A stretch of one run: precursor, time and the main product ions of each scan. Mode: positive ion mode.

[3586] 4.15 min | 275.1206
[275.1201 / 100, 256.9724 / 8, 217.1127 / 24, 215.9525 / 8, 215.0984 / 16, 214.9541 / 8, 205.0106 / 7, 204.0318 / 7, 203.0994 / 8, 202.9533 / 8, 197.0742 / 8, 188.9852 / 8, 187.1696 / 7, 186.9332 / 7, 186.2134 / 7, 186.0255 / 7, 182.0561 / 7, 181.8836 / 7, 169.0992 / 8, 158.1351 / 8, 157.0184 / 8, 155.0330 / 16, 119.0684 / 8, 117.8585 / 8, 102.9710 / 16, 101.0068 / 8, 100.0303 / 8, 98.9831 / 32, 90.9565 / 8, 83.0616 / 8, 67.9825 / 8, 62.0119 / 7, 56.9672 / 7, 47.9081 / 7, 46.9634 / 7, 46.0720 / 7]

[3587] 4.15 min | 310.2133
[310.2135 / 100, 286.0426 / 33, 275.1108 / 17, 254.1506 / 33, 236.1389 / 50, 228.0164 / 17, 210.0354 / 17, 198.0876 / 33, 194.1514 / 17, 193.8382 / 17, 182.0447 / 33, 180.0648 / 50, 179.0554 / 17, 176.9984 / 17, 172.0857 / 17, 170.0527 / 83, 168.0938 / 17, 163.0055 / 17, 161.1894 / 17, 155.0540 / 17, 152.0621 / 33, 140.0382 / 17, 136.1014 / 17, 127.0843 / 17, 125.8815 / 17, 124.0388 / 17, 122.0418 / 17, 116.0029 / 17, 109.0698 / 17, 101.0619 / 33, 98.9761 / 50, 89.1189 / 17, 72.9640 / 17, 62.0363 / 17, 57.0702 / 33, 56.9651 / 17]

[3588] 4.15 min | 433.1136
[433.1160 / 100, 392.0481 / 32, 350.0793 / 8, 342.0662 / 8, 341.0351 / 8, 332.0453 / 8, 320.0226 / 24, 313.0641 / 8, 310.1987 / 8, 308.3623 / 8, 307.1419 / 8, 302.1526 / 8, 302.0085 / 16, 300.9422 / 8, 289.0046 / 8, 286.0497 / 16, 270.1335 / 8, 268.1898 / 8, 266.1248 / 8, 252.0869 / 8, 244.0324 / 8, 226.0048 / 8, 216.0104 / 8, 198.8241 / 8, 197.0742 / 8, 189.0915 / 8, 188.0667 / 8, 183.0815 / 8, 170.0161 / 8, 132.1077 / 16, 121.1616 / 8, 98.1098 / 8, 96.0838 / 8, 86.9891 / 8, 86.1014 / 16, 45.0325 / 16]

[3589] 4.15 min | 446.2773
[446.2766 / 17, 433.1043 / 17, 328.0547 / 17, 320.0377 / 9, 314.0272 / 9, 299.0071 / 9, 292.0156 / 9, 289.7481 / 9, 286.0497 / 9, 281.9524 / 9, 263.9489 / 9, 258.9271 / 9, 235.1293 / 9, 233.8466 / 9, 222.1927 / 9, 216.7753 / 9, 211.0305 / 9, 209.1402 / 9, 177.1143 / 17, 175.1094 / 17, 172.8017 / 9, 163.0953 / 9, 152.9350 / 9, 147.0659 / 17, 136.9339 / 9, 133.0900 / 100, 131.0775 / 9, 127.0827 / 17, 124.0685 / 9, 121.0703 / 9, 119.0669 / 9, 112.9879 / 9, 103.0395 / 55, 89.0632 / 35, 87.0468 / 26, 45.0391 / 17]

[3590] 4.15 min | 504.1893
[504.1871 / 100, 478.3477 / 10, 463.1268 / 10, 448.6638 / 10, 439.9871 / 10, 378.1215 / 5, 372.0438 / 5, 370.0703 / 5, 369.1408 / 5, 367.7812 / 5, 366.1121 / 5, 362.0415 / 5, 357.1167 / 5, 350.1082 / 5, 341.8297 / 5, 341.2584 / 5, 335.1743 / 5, 324.1160 / 5, 315.9652 / 5, 313.1412 / 5, 311.6707 / 5, 296.0207 / 5, 283.3039 / 5, 281.0258 / 5, 273.1841 / 5, 272.1584 / 5, 242.1261 / 5, 231.1744 / 5, 223.7393 / 5, 214.9294 / 5, 198.1272 / 5, 182.0902 / 5, 165.9687 / 5, 154.9752 / 5, 92.0926 / 10, 48.9477 / 10]

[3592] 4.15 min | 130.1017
[70.0678 / 100, 43.0553 / 8, 41.0414 / 2]

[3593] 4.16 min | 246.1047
[240.1598 / 7, 228.1289 / 7, 211.0775 / 7, 205.0549 / 7, 195.0296 / 7, 189.0315 / 7, 179.1099 / 7, 158.0061 / 7, 155.9442 / 7, 150.1049 / 7, 147.0131 / 7, 146.0723 / 7, 142.0225 / 7, 138.0248 / 7, 136.0670 / 13, 133.8482 / 7, 130.0722 / 7, 126.0203 / 7, 122.9580 / 7, 115.0392 / 13, 112.9999 / 7, 109.0360 / 7, 106.8735 / 7, 102.9682 / 13, 99.0027 / 7, 86.0114 / 7, 85.0315 / 100, 72.9592 / 7, 71.0547 / 7, 70.0713 / 20, 67.9825 / 13, 64.0076 / 7, 57.0723 / 13, 56.9672 / 13, 55.9093 / 6, 53.0098 / 6]

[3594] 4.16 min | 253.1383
[182.2135 / 30, 171.0677 / 15, 170.0527 / 30, 155.0242 / 15, 154.0894 / 30, 143.9686 / 15, 141.0444 / 30, 140.0348 / 15, 139.1067 / 15, 136.0785 / 15, 129.9937 / 30, 128.9878 / 30, 125.0551 / 30, 124.1186 / 15, 123.0390 / 15, 120.0827 / 15, 118.0645 / 15, 114.9910 / 15, 110.0804 / 15, 109.0037 / 15, 103.0438 / 30, 101.0746 / 15, 98.9789 / 15, 98.0958 / 15, 96.9841 / 15, 96.1182 / 15, 89.0618 / 45, 87.0442 / 15, 84.9628 / 30, 81.0438 / 30, 72.9604 / 15, 59.0631 / 15, 56.9662 / 100, 46.8989 / 15, 45.0353 / 61, 40.9622 / 15]

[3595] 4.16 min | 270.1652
[188.0628 / 8, 170.0600 / 8, 168.9731 / 6, 163.1078 / 6, 156.9708 / 6, 154.9140 / 3, 154.0755 / 6, 147.0693 / 8, 146.9364 / 3, 142.9956 / 3, 142.0225 / 6, 138.0545 / 3, 137.0672 / 3, 136.0735 / 3, 133.0916 / 24, 131.0759 / 26, 125.0032 / 3, 124.0513 / 6, 121.0889 / 8, 120.0873 / 6, 119.0699 / 3, 114.9609 / 3, 108.0141 / 3, 103.0409 / 95, 99.0292 / 3, 89.0605 / 100, 87.0455 / 60, 84.9589 / 8, 81.9828 / 3, 77.0582 / 6, 76.0315 / 3, 59.0522 / 14, 56.9662 / 6, 45.0343 / 71, 43.0184 / 3, 40.9074 / 3]

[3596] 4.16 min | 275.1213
[251.9373 / 15, 234.8126 / 15, 233.8080 / 15, 217.1147 / 100, 215.0880 / 15, 214.9500 / 15, 198.9806 / 15, 197.0840 / 15, 192.9177 / 12, 181.9897 / 15, 174.0528 / 15, 173.0789 / 29, 169.1010 / 29, 166.0502 / 15, 161.9736 / 15, 160.0939 / 15, 159.0058 / 15, 157.0219 / 15, 155.0399 / 29, 151.9910 / 15, 145.0939 / 15, 131.0630 / 15, 121.0842 / 15, 118.0890 / 15, 114.8885 / 15, 102.9696 / 44, 100.0767 / 15, 99.9713 / 15, 98.9775 / 73, 89.0698 / 15, 87.0455 / 15, 86.0349 / 15, 83.9966 / 15, 69.0387 / 15, 54.9905 / 15, 54.0369 / 15]

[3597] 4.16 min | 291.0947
[275.1178 / 67, 273.1167 / 33, 250.0537 / 33, 240.9466 / 33, 237.8827 / 33, 233.0564 / 33, 232.2719 / 29, 231.9978 / 29, 231.2043 / 29, 231.0163 / 29, 230.0774 / 67, 217.1292 / 33, 210.2473 / 33, 207.0864 / 33, 205.0609 / 33, 204.0378 / 67, 202.2571 / 33, 190.0221 / 33, 189.0702 / 33, 183.0244 / 33, 171.0658 / 33, 170.0545 / 33, 159.0323 / 67, 156.9602 / 33, 156.0478 / 33, 144.0175 / 33, 142.9351 / 33, 141.8568 / 33, 130.0033 / 33, 117.0725 / 33, 116.0090 / 33, 99.9825 / 33, 98.9803 / 100, 86.1014 / 67, 77.9180 / 33, 56.9736 / 33]

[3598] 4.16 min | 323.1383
[252.0623 / 5, 249.9071 / 5, 241.8397 / 5, 240.9924 / 100, 233.2131 / 5, 232.9170 / 5, 231.0825 / 5, 229.0361 / 5, 219.8484 / 5, 219.0636 / 10, 210.0497 / 10, 205.0388 / 5, 204.0258 / 5, 201.0736 / 5, 198.9866 / 10, 197.0032 / 5, 192.0715 / 10, 191.0211 / 5, 190.8988 / 5, 188.0840 / 5, 184.9020 / 5, 176.0069 / 10, 167.1367 / 5, 162.9535 / 5, 159.9730 / 5, 157.0131 / 5, 155.0399 / 5, 111.9298 / 5, 111.0883 / 5, 102.1072 / 5, 98.9747 / 45, 96.0273 / 5, 86.1027 / 15, 71.9543 / 5, 69.0317 / 5, 50.9089 / 5]

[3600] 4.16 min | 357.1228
[321.0970 / 100, 284.1347 / 50, 279.0620 / 50, 268.7332 / 50, 267.1046 / 100, 257.9804 / 50, 256.9769 / 50, 256.0248 / 100, 254.0027 / 50, 248.9150 / 50, 244.0389 / 50, 240.9903 / 50, 239.3024 / 50, 238.0041 / 50, 228.0376 / 50, 226.0449 / 50, 224.2525 / 50, 220.8874 / 50, 214.9685 / 100, 212.9539 / 50, 210.9774 / 50, 210.0537 / 50, 206.2560 / 50, 198.9648 / 50, 188.0493 / 50, 186.9947 / 50, 184.0697 / 50, 170.9372 / 50, 154.9105 / 50, 151.8576 / 50, 144.9331 / 50, 140.9143 / 50, 120.0780 / 50, 108.9069 / 50, 98.9733 / 50, 81.0034 / 50]

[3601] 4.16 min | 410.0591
[369.1057 / 9, 351.1161 / 6, 346.0677 / 6, 328.0495 / 100, 308.9746 / 6, 252.0645 / 15, 238.0041 / 9, 230.0731 / 6, 229.2638 / 3, 225.1120 / 3, 215.9628 / 3, 214.9623 / 15, 209.0345 / 3, 208.1718 / 3, 207.9468 / 3, 206.0341 / 3, 204.0418 / 16, 203.2176 / 3, 202.2291 / 3, 198.9925 / 3, 198.8815 / 3, 189.8982 / 3, 189.0161 / 6, 186.0159 / 3, 174.0436 / 3, 172.0211 / 3, 166.0918 / 3, 159.9873 / 3, 152.0412 / 3, 149.9999 / 3, 149.0324 / 6, 146.9449 / 3, 144.9162 / 3, 132.1077 / 6, 127.1033 / 3, 125.9273 / 3]

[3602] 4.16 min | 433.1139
[433.1160 / 100, 342.0610 / 14, 341.0403 / 14, 338.9697 / 7, 338.0053 / 7, 331.7994 / 7, 328.0597 / 35, 320.0301 / 14, 308.3376 / 7, 302.1380 / 14, 302.0183 / 7, 301.1665 / 7, 298.9803 / 7, 295.8417 / 7, 288.0283 / 7, 286.0449 / 14, 284.8174 / 7, 283.9121 / 7, 278.1143 / 7, 275.2064 / 7, 260.0907 / 7, 259.7373 / 7, 244.0280 / 21, 214.9685 / 7, 212.9785 / 7, 210.0415 / 7, 208.2590 / 7, 207.0763 / 7, 204.0378 / 7, 190.9590 / 7, 188.0647 / 7, 178.9858 / 7, 170.0344 / 7, 162.0917 / 7, 142.8914 / 7, 134.8305 / 7]

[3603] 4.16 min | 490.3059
[433.1189 / 100, 350.2844 / 25, 341.0325 / 25, 325.1922 / 50, 316.1501 / 25, 306.0788 / 25, 304.9145 / 25, 299.7609 / 25, 297.9218 / 25, 297.2018 / 25, 286.0354 / 25, 277.0092 / 25, 273.7605 / 25, 261.1321 / 25, 254.1528 / 75, 251.1305 / 25, 246.2305 / 25, 235.1206 / 50, 226.1633 / 25, 219.1385 / 25, 209.9214 / 25, 207.1309 / 25, 196.0437 / 25, 193.1227 / 50, 191.0911 / 25, 177.1180 / 25, 175.1075 / 25, 171.0787 / 25, 169.8731 / 25, 167.8406 / 25, 166.0900 / 25, 155.0942 / 50, 147.0795 / 25, 133.0916 / 75, 121.0858 / 25, 103.0438 / 50]

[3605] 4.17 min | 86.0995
[81.0375 / 12, 76.9188 / 12, 75.9261 / 12, 72.8811 / 12, 70.9138 / 12, 70.0654 / 14, 69.0702 / 29, 67.0575 / 14, 66.0029 / 12, 63.9795 / 12, 62.0263 / 12, 61.0550 / 12, 60.0021 / 12, 59.0717 / 12, 57.0521 / 12, 56.8993 / 12, 55.9114 / 12, 53.0190 / 14, 51.9652 / 12, 48.9998 / 12, 47.0193 / 12, 44.9853 / 12, 44.0514 / 71, 43.0553 / 57, 42.0350 / 14, 41.0396 / 100, 40.0072 / 12]

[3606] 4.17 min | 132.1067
[86.0975 / 27, 69.0714 / 3, 44.0504 / 100, 43.0553 / 60, 41.0396 / 30]

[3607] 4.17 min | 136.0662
[136.0670 / 45, 132.1142 / 3, 119.9503 / 2, 119.0408 / 100, 115.1448 / 2, 114.9910 / 2, 113.8935 / 2, 112.8401 / 2, 112.0443 / 2, 111.9283 / 2, 110.9669 / 2, 109.9787 / 3, 109.0140 / 13, 107.9206 / 2, 107.0668 / 2, 105.0507 / 2, 103.0965 / 2, 94.0408 / 8, 92.0278 / 18, 91.0557 / 5, 90.1220 / 3, 86.0988 / 38, 82.0451 / 3, 77.0113 / 3, 69.0714 / 5, 67.0310 / 8, 65.0156 / 5, 62.0163 / 3, 59.0847 / 3, 57.0224 / 3, 55.0176 / 3, 47.0771 / 8, 46.0758 / 3, 45.0598 / 3, 44.0495 / 8, 43.0479 / 5]

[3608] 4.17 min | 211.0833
[206.7912 / 6, 194.0731 / 11, 184.0011 / 6, 170.0545 / 11, 169.0809 / 6, 165.1008 / 6, 160.9861 / 5, 157.8683 / 5, 157.0113 / 5, 155.0329 / 5, 154.0737 / 5, 152.9559 / 5, 152.0447 / 6, 148.0971 / 6, 142.0594 / 6, 136.0801 / 6, 135.8752 / 6, 128.9926 / 11, 122.0310 / 6, 119.0393 / 11, 110.9787 / 11, 110.0627 / 11, 109.0536 / 6, 108.0126 / 32, 100.9898 / 17, 98.9859 / 6, 97.9915 / 6, 96.0149 / 6, 83.9799 / 6, 83.0628 / 11, 82.0019 / 6, 79.0522 / 6, 77.0434 / 6, 71.9543 / 6, 65.9698 / 6, 56.9672 / 100]

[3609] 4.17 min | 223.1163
[223.1154 / 4, 177.1180 / 7, 167.1640 / 4, 165.0574 / 15, 160.0797 / 4, 149.0238 / 4, 147.0506 / 23, 141.0428 / 7, 139.0653 / 7, 137.1182 / 4, 136.0801 / 100, 124.0262 / 4, 123.0484 / 91, 120.0857 / 2, 119.0515 / 82, 118.0691 / 2, 116.9904 / 2, 111.0054 / 7, 109.0683 / 7, 108.0813 / 2, 107.0537 / 11, 103.0566 / 7, 99.9825 / 9, 98.9775 / 39, 98.0555 / 4, 97.0380 / 2, 95.0520 / 25, 91.0584 / 41, 88.0224 / 4, 86.1001 / 4, 83.0014 / 7, 77.0397 / 4, 70.0619 / 4, 59.0620 / 23, 54.9874 / 4, 42.0350 / 7]

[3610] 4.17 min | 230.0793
[170.0564 / 5, 155.0294 / 3, 153.0376 / 5, 140.0415 / 3, 136.0834 / 5, 124.0466 / 6, 123.0468 / 5, 122.0356 / 3, 119.0531 / 3, 110.9758 / 5, 109.0022 / 3, 108.0155 / 5, 98.9775 / 100, 91.0543 / 3, 83.9760 / 3, 82.9886 / 3, 72.9640 / 3, 71.9555 / 5, 71.0701 / 5, 70.0666 / 8, 56.9662 / 9, 54.9853 / 6]

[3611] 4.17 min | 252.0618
[235.0905 / 7, 234.1670 / 7, 190.0706 / 19, 189.0779 / 7, 188.0667 / 10, 179.0855 / 7, 170.0564 / 57, 167.0695 / 7, 165.0827 / 10, 159.0128 / 7, 152.0447 / 14, 142.0627 / 10, 140.0415 / 59, 138.0991 / 7, 128.9926 / 10, 126.0424 / 3, 125.0346 / 7, 124.0481 / 54, 122.0310 / 10, 116.0620 / 7, 111.0157 / 7, 110.0745 / 7, 108.0141 / 17, 100.9969 / 7, 98.9761 / 14, 97.9956 / 7, 96.9965 / 10, 84.9576 / 7, 83.9799 / 7, 83.0616 / 7, 72.9604 / 14, 68.9675 / 7, 65.9675 / 7, 59.0512 / 7, 56.9651 / 100, 45.0325 / 7]

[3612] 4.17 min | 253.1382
[203.0273 / 40, 190.0667 / 40, 171.0603 / 40, 170.0545 / 80, 156.1320 / 40, 155.0889 / 20, 154.0179 / 20, 153.0237 / 20, 152.0482 / 20, 151.0586 / 20, 145.0820 / 20, 141.0428 / 20, 140.0465 / 40, 129.0533 / 20, 127.0495 / 20, 125.9809 / 20, 125.0472 / 40, 124.0528 / 20, 122.0356 / 20, 120.0472 / 20, 110.9743 / 20, 109.0683 / 20, 103.0423 / 40, 100.9940 / 20, 100.0612 / 20, 98.9789 / 20, 98.0791 / 20, 91.9550 / 20, 89.0605 / 100, 87.0468 / 20, 83.9760 / 40, 82.0082 / 20, 70.0007 / 20, 59.0533 / 20, 56.9651 / 80, 45.0343 / 100]

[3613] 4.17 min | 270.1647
[188.0609 / 5, 170.0564 / 10, 156.9726 / 5, 156.0794 / 2, 152.0482 / 2, 147.0693 / 5, 146.9211 / 2, 145.9653 / 2, 142.0192 / 5, 140.9727 / 2, 140.0398 / 5, 138.9543 / 2, 137.0474 / 2, 136.0768 / 5, 135.0819 / 2, 133.0916 / 32, 132.9020 / 2, 131.0743 / 15, 125.0519 / 2, 124.0528 / 2, 121.0873 / 10, 120.0857 / 12, 119.0730 / 2, 112.9252 / 5, 108.0097 / 2, 104.0907 / 2, 103.0409 / 100, 102.9111 / 2, 102.0902 / 5, 89.0645 / 63, 87.0455 / 47, 82.0732 / 2, 59.0512 / 10, 56.9662 / 5, 45.0334 / 73, 43.0184 / 5]

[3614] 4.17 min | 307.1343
[244.1268 / 6, 225.0213 / 8, 175.0480 / 14, 174.0473 / 14, 170.0527 / 4, 169.0809 / 6, 164.0875 / 78, 158.0891 / 6, 144.0513 / 80, 130.0706 / 4, 126.0440 / 4, 122.0744 / 100, 103.0452 / 4, 98.9775 / 6, 89.0618 / 4, 81.0502 / 8]

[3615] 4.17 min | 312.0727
[312.0752 / 10, 271.0698 / 10, 253.0427 / 10, 229.0957 / 10, 216.9967 / 15, 199.9910 / 5, 198.9846 / 49, 197.9966 / 5, 188.0686 / 19, 183.9935 / 5, 182.9940 / 10, 180.9749 / 10, 178.0395 / 5, 176.9965 / 5, 175.0499 / 5, 174.8975 / 5, 172.9458 / 5, 170.0509 / 100, 164.0839 / 5, 155.1572 / 5, 153.0202 / 5, 152.0464 / 5, 144.0513 / 5, 140.9927 / 10, 140.1446 / 5, 140.0415 / 15, 124.0450 / 10, 123.0577 / 5, 122.0729 / 15, 120.0842 / 5, 117.0588 / 5, 116.8445 / 5, 114.1336 / 5, 98.9775 / 24, 82.9783 / 10, 59.0598 / 10]

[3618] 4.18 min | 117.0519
[117.0512 / 18, 102.8769 / 6, 102.0263 / 100, 97.1322 / 5, 96.1334 / 5, 95.0424 / 5, 92.0467 / 5, 90.9873 / 5, 89.9767 / 5, 89.0194 / 30, 82.9719 / 5, 81.8937 / 5, 81.1071 / 5, 80.9895 / 5, 75.9139 / 5, 74.0000 / 6, 72.9904 / 5, 72.0425 / 6, 71.0819 / 5, 66.9873 / 5, 63.9289 / 5, 62.0075 / 12, 59.0739 / 12, 58.0671 / 12, 56.0586 / 5, 54.9874 / 5, 54.0349 / 24, 52.9004 / 5, 51.0624 / 5, 50.0770 / 5, 48.9998 / 12, 47.0000 / 6, 44.9834 / 6, 44.0504 / 5, 43.0313 / 18, 41.9604 / 6]

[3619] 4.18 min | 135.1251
[116.9205 / 4, 115.9106 / 4, 114.9518 / 4, 113.8455 / 4, 110.9758 / 4, 110.0553 / 4, 109.8962 / 4, 109.0580 / 4, 107.0537 / 4, 102.9511 / 4, 102.0277 / 8, 100.9856 / 4, 99.8547 / 4, 99.0250 / 4, 98.9118 / 4, 93.1096 / 4, 89.1162 / 85, 84.9693 / 4, 81.0540 / 4, 76.0854 / 4, 72.0915 / 4, 62.0042 / 4, 53.9440 / 4, 51.9287 / 4, 51.0694 / 4, 50.0005 / 4, 48.0541 / 4, 47.9169 / 4, 47.0473 / 4, 46.0720 / 100, 45.0551 / 43, 44.0495 / 78, 43.0534 / 17, 42.0432 / 8, 41.0369 / 8, 40.0330 / 4]

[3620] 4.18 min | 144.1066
[130.9907 / 5, 127.9953 / 4, 127.0590 / 4, 122.0589 / 4, 121.9161 / 4, 121.1507 / 4, 120.9714 / 4, 120.1412 / 4, 119.1359 / 4, 117.0573 / 5, 116.0559 / 5, 115.8637 / 4, 115.0588 / 4, 114.0135 / 4, 112.9058 / 4, 111.0054 / 5, 106.9258 / 5, 102.9710 / 23, 102.0603 / 14, 98.1042 / 9, 96.0342 / 5, 89.9460 / 5, 89.1189 / 5, 88.0145 / 5, 85.0898 / 19, 84.0829 / 100, 81.0755 / 5, 78.1079 / 5, 75.9506 / 9, 74.0617 / 19, 60.9584 / 9, 58.9821 / 14, 57.0341 / 5, 56.0502 / 5, 43.9582 / 4, 42.0350 / 4]

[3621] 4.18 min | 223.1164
[223.1154 / 7, 177.1143 / 7, 165.0574 / 22, 149.0341 / 7, 147.0540 / 17, 141.0445 / 14, 136.0785 / 72, 123.0500 / 88, 121.0657 / 7, 119.0515 / 77, 111.0083 / 10, 109.0668 / 3, 107.0522 / 24, 103.0580 / 7, 102.0561 / 3, 99.9825 / 17, 98.9775 / 100, 98.0443 / 3, 96.9771 / 3, 95.0506 / 37, 91.0570 / 34, 88.0224 / 3, 82.9988 / 10, 79.0559 / 7, 77.0446 / 7, 74.0133 / 3, 71.9507 / 3, 71.0606 / 3, 70.0537 / 3, 65.0405 / 7, 59.0609 / 21, 56.0502 / 3, 55.8915 / 3, 54.9863 / 10, 43.0184 / 7, 42.0350 / 7]

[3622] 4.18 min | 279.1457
[201.0517 / 15, 196.9736 / 2, 158.9987 / 4, 149.0290 / 100, 136.0817 / 9, 121.0301 / 2, 119.0546 / 3, 116.0726 / 5, 98.9775 / 14, 91.0557 / 3, 57.0723 / 17]

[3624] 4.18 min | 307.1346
[225.0108 / 8, 214.9665 / 3, 204.0419 / 3, 175.0518 / 7, 174.0510 / 5, 164.0875 / 76, 158.0874 / 3, 147.0165 / 3, 144.0546 / 61, 130.0803 / 3, 122.0729 / 100, 113.0387 / 3]

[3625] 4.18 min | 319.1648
[301.1519 / 40, 284.1252 / 40, 225.8232 / 20, 225.0234 / 40, 219.0698 / 20, 217.9978 / 20, 214.9623 / 60, 209.8419 / 20, 205.9413 / 20, 199.0659 / 20, 194.0770 / 20, 192.9079 / 20, 188.0802 / 20, 187.0793 / 20, 186.0159 / 20, 185.1123 / 20, 175.0443 / 20, 170.0380 / 20, 168.1922 / 20, 167.9116 / 20, 165.1405 / 20, 164.0911 / 60, 157.0500 / 20, 154.0738 / 20, 144.0529 / 40, 139.0123 / 20, 130.0771 / 20, 122.0729 / 100, 120.0811 / 20, 113.9940 / 20, 112.9312 / 20, 86.0962 / 20, 75.0555 / 20, 55.9703 / 20, 43.9572 / 20, 41.9649 / 20]

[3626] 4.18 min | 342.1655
[319.1709 / 23, 301.1568 / 100, 284.1205 / 19, 283.1406 / 23, 270.0550 / 9, 255.1530 / 9, 240.9924 / 69, 239.1568 / 5, 234.9590 / 5, 222.9895 / 5, 214.9541 / 9, 213.1140 / 5, 211.0611 / 5, 205.1313 / 5, 201.9314 / 5, 198.9846 / 9, 188.0686 / 14, 187.0504 / 9, 170.0545 / 96, 155.9863 / 5, 153.0271 / 23, 152.0621 / 19, 146.8598 / 5, 142.8813 / 5, 140.0415 / 14, 135.0411 / 5, 132.0835 / 5, 130.0803 / 5, 126.0298 / 5, 125.0331 / 5, 124.0450 / 14, 112.0130 / 9, 98.9775 / 38, 86.0962 / 9, 59.0609 / 19, 56.9662 / 14]

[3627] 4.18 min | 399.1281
[399.1310 / 100, 358.0575 / 20, 327.0779 / 20, 301.1568 / 30, 297.9727 / 20, 286.0378 / 82, 285.8643 / 10, 283.0413 / 10, 282.3088 / 10, 277.7512 / 20, 274.9826 / 10, 273.0633 / 10, 270.0457 / 20, 268.1691 / 10, 268.0011 / 10, 256.9724 / 96, 251.9887 / 20, 240.9881 / 10, 224.9855 / 10, 217.1810 / 10, 214.9644 / 10, 195.1828 / 10, 194.9472 / 10, 188.0590 / 10, 183.1537 / 10, 180.9768 / 10, 175.8280 / 10, 172.9496 / 10, 170.0564 / 20, 156.0443 / 10, 155.0329 / 10, 152.8290 / 10, 142.9049 / 10, 138.0644 / 10, 136.0654 / 10, 98.9789 / 20]

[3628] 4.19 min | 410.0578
[410.0622 / 10, 369.1111 / 10, 351.1266 / 5, 346.0598 / 8, 328.0495 / 100, 308.9722 / 5, 277.9901 / 5, 252.0534 / 8, 246.0938 / 3, 245.0301 / 3, 244.0543 / 3, 242.0627 / 3, 241.0579 / 3, 240.0247 / 3, 239.0634 / 3, 238.0085 / 8, 230.0795 / 5, 228.0143 / 3, 220.0006 / 5, 214.9665 / 16, 204.0419 / 13, 200.9003 / 3, 199.1591 / 3, 189.0161 / 5, 187.0197 / 3, 174.0528 / 3, 171.1210 / 3, 169.0864 / 3, 153.9552 / 3, 149.0272 / 3, 147.0182 / 3, 141.8635 / 3, 140.9894 / 3, 136.1375 / 5, 132.1061 / 3, 86.0988 / 5]

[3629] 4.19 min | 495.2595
[495.2555 / 100, 453.2328 / 12, 446.2706 / 12, 435.1277 / 12, 397.3585 / 6, 394.8133 / 6, 391.1053 / 18, 382.4214 / 6, 364.0444 / 12, 346.0651 / 12, 343.0260 / 6, 328.0521 / 18, 319.3843 / 6, 305.1649 / 18, 292.6980 / 6, 291.7131 / 6, 288.0092 / 6, 286.7418 / 6, 284.9929 / 6, 270.8986 / 6, 257.9037 / 6, 254.9488 / 6, 252.0422 / 6, 250.9657 / 6, 249.2233 / 6, 237.9998 / 6, 214.9623 / 6, 211.2102 / 6, 206.7892 / 6, 190.0977 / 12, 189.9505 / 6, 185.8204 / 6, 175.1187 / 18, 163.0970 / 6, 120.0873 / 12, 101.9397 / 12]

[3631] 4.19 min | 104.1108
[104.1108 / 11, 60.0838 / 100, 59.0749 / 6, 58.0682 / 66, 45.0372 / 35, 44.0523 / 30]

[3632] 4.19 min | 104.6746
[61.0869 / 36, 60.0838 / 100, 59.0695 / 38, 58.0671 / 70, 46.0377 / 15, 45.0343 / 32, 44.0504 / 30]

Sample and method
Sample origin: Homo sapiens
MS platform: ABI Sciex 6600 TripleTOF
Run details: genotype: wild type; material: breast cancer cells; strain: MCF-7; chromatography: Reversed phase; ACQUITY UPLC BEH Amide (100 x 2.1mm,1.7um)
Study: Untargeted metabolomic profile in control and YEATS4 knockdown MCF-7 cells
